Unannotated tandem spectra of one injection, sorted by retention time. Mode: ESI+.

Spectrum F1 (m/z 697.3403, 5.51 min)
m/e	intensity [%]
145.090	4.6
149.046	5.1
159.105	4.7
164.142	5.9
170.971	6.9
183.127	5.0
189.088	5.8
198.079	6.1
199.096	5.8
215.114	5.6
250.995	5.0
257.184	4.5
260.201	4.6
267.022	5.8
280.261	9.9
298.278	6.3
314.146	7.1
323.027	4.6
337.097	5.1
338.112	4.6
347.105	5.2
391.234	4.8
397.115	4.6
414.141	5.2
416.243	6.3
437.234	4.9
465.004	5.8
518.793	5.0
529.278	5.3
535.287	12.2
535.349	5.5
548.543	6.5
566.032	5.1
600.835	6.2
695.322	13.5
697.343	100.0

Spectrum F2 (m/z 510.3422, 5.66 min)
m/e	intensity [%]
86.087	15.4
104.096	97.8
104.125	17.4
105.101	11.9
119.070	13.9
132.090	40.3
133.095	10.2
143.078	11.7
162.136	9.8
184.060	8.3
215.137	10.8
217.183	10.2
226.905	10.4
231.942	8.3
234.821	8.5
238.086	9.8
245.090	10.0
255.077	8.0
257.196	7.8
259.068	9.6
266.080	10.6
285.146	9.6
291.160	9.6
303.191	12.2
307.191	9.6
309.191	8.9
320.812	8.2
337.103	11.3
393.274	8.0
395.892	8.9
417.798	12.4
423.072	11.3
423.236	9.1
436.810	9.6
459.171	9.3
510.344	100.0

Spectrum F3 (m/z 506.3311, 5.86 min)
m/e	intensity [%]
91.045	15.9
95.072	35.3
99.064	15.4
107.073	28.7
109.091	12.6
121.089	16.3
123.107	22.8
131.078	13.3
133.090	22.3
135.108	16.6
136.110	13.5
137.072	15.9
137.118	19.9
140.986	13.3
145.044	13.7
149.122	40.3
151.099	13.0
153.107	15.9
161.127	12.6
162.130	13.3
167.830	15.4
174.123	16.1
179.135	14.2
193.191	12.3
214.008	13.5
217.014	17.3
217.189	100.0
219.197	12.6
231.964	15.6
235.198	64.7
236.198	18.5
253.129	13.5
300.911	13.3
309.241	31.8
351.157	12.6
352.750	13.3

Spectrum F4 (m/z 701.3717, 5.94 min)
m/e	intensity [%]
120.077	7.7
135.107	13.2
145.061	7.5
163.064	7.2
163.102	8.5
177.121	8.8
201.155	9.0
203.170	14.2
207.131	7.5
221.150	7.9
253.094	10.2
265.255	7.6
270.228	7.2
285.216	7.7
287.233	14.4
325.114	7.3
338.101	7.7
339.276	7.3
343.194	12.5
353.078	8.5
361.224	8.0
365.254	8.4
366.284	8.3
379.260	9.0
381.197	8.9
382.196	7.5
401.186	7.7
421.055	8.4
435.130	10.7
459.209	7.3
539.396	10.6
546.260	7.3
547.282	7.7
611.027	7.5
628.929	8.1
701.371	100.0

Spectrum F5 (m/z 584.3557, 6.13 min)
m/e	intensity [%]
132.090	13.3
172.029	8.2
174.106	16.2
174.131	11.4
175.111	10.3
179.061	8.2
198.082	9.5
212.090	8.6
254.079	10.1
255.075	9.0
257.958	9.3
279.120	10.3
279.765	8.4
284.094	13.0
286.091	9.5
313.179	10.5
343.128	9.5
359.816	8.2
385.242	8.8
402.146	10.5
423.159	9.9
425.265	10.9
425.292	11.0
425.739	10.7
481.225	11.8
481.258	20.4
481.755	9.3
482.276	10.3
489.183	11.2
506.274	10.3
525.283	100.0
525.393	11.0
526.284	46.9
526.397	9.3
527.145	10.7
538.320	9.0

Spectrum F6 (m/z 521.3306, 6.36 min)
m/e	intensity [%]
91.039	10.9
103.030	10.5
116.065	10.5
118.075	12.2
125.046	11.4
131.072	25.0
133.084	20.2
136.107	10.1
137.120	12.6
141.069	12.2
145.043	100.0
146.047	14.3
151.001	12.0
165.117	12.4
175.106	12.4
184.064	11.8
201.118	12.2
215.164	12.6
216.130	10.5
217.063	9.1
219.130	11.6
219.201	9.1
226.040	11.6
236.140	10.1
252.800	10.3
261.178	10.5
265.251	11.2
279.023	10.7
303.226	12.4
339.225	10.3
376.100	10.1
379.791	12.4
437.184	19.6
461.970	10.9
462.248	10.7
484.262	10.1

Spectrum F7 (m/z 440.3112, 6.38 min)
m/e	intensity [%]
73.900	15.7
76.021	11.7
98.969	10.1
125.026	11.5
129.990	6.3
155.012	11.3
173.005	12.8
199.105	7.3
200.133	8.6
201.132	11.7
210.215	6.9
211.060	11.3
266.279	100.0
266.320	12.4
267.282	22.2
268.284	18.7
277.150	12.6
280.257	7.6
284.287	36.7
285.331	12.4
286.296	5.9
292.117	6.9
302.250	8.6
309.037	12.2
314.238	14.5
346.257	7.1
356.294	10.1
364.267	9.2
365.189	6.9
368.189	11.1
372.228	11.5
405.161	9.6
419.176	10.7
420.191	10.3
437.184	8.2
438.290	10.1

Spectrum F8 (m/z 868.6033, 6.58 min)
m/e	intensity [%]
104.095	8.5
445.265	19.0
446.270	8.1
447.275	5.2
504.342	100.0
505.346	27.0
521.321	4.9

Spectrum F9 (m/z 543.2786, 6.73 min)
m/e	intensity [%]
107.073	9.8
130.090	13.1
131.980	14.0
147.006	100.0
148.019	11.3
165.018	78.9
172.888	10.9
198.861	12.1
205.099	11.7
213.084	9.2
219.077	10.9
242.134	9.6
244.988	19.4
246.082	12.9
271.108	13.1
276.146	10.0
282.835	9.6
291.228	9.0
301.018	11.5
301.135	14.0
304.203	9.6
308.765	10.9
321.187	9.4
323.074	14.8
345.138	9.0
345.201	12.5
361.772	9.0
364.199	9.0
371.150	12.5
410.207	10.2
446.259	12.1
447.419	9.4
488.344	17.7
488.406	9.4
500.148	11.1
541.330	20.0

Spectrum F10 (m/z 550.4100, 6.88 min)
m/e	intensity [%]
104.089	10.8
129.055	13.6
139.111	13.1
144.090	13.8
155.004	10.8
177.148	11.5
183.986	11.0
184.062	12.4
200.850	14.1
204.083	12.6
213.139	10.8
234.112	13.4
235.120	11.9
236.143	100.0
236.180	12.2
237.148	17.6
238.143	15.7
246.861	11.5
247.242	12.2
255.042	12.6
255.068	12.4
265.079	13.8
301.083	11.5
319.158	11.2
327.020	15.9
327.193	15.5
371.101	11.7
397.249	11.5
399.245	11.5
429.277	14.3
441.150	13.8
483.260	11.5
513.194	12.9
532.456	14.5
533.438	11.2
550.404	41.2

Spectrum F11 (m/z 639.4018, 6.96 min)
m/e	intensity [%]
129.091	9.2
169.061	7.7
176.931	8.8
177.085	10.7
184.081	7.9
191.094	8.2
229.033	8.6
257.184	7.7
262.152	8.0
273.144	16.4
275.818	8.8
285.133	11.5
289.240	8.3
309.159	9.2
311.257	9.1
314.178	9.1
327.189	9.8
351.184	8.3
352.190	10.4
373.202	11.3
389.256	7.9
393.238	18.6
393.302	7.7
446.175	10.1
459.278	8.5
467.881	8.2
485.302	11.8
486.421	8.2
489.293	9.2
531.192	9.4
539.318	8.0
547.341	8.9
569.946	8.5
621.395	16.1
623.388	11.0
639.404	100.0

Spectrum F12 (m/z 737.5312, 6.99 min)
m/e	intensity [%]
115.063	8.3
162.043	6.0
163.063	7.6
197.004	6.6
205.153	6.8
227.187	5.9
236.206	7.0
355.230	5.9
362.819	9.7
363.027	6.4
366.802	7.8
367.783	7.4
371.161	5.9
371.214	10.2
371.253	100.0
371.296	10.7
372.216	6.5
372.257	47.7
373.239	6.7
375.240	10.0
385.214	5.9
387.225	11.4
388.243	8.8
389.266	68.2
390.271	10.9
393.246	9.0
405.189	7.8
405.227	5.7
406.238	8.2
423.134	7.9
428.240	6.0
486.517	6.0
510.291	6.4
578.190	5.8
639.030	5.8
639.266	6.7

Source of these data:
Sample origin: Porites
Mass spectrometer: maXis
Study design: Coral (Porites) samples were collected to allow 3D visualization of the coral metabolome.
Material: coral tissue
Title: 3D Coral Metabolomics
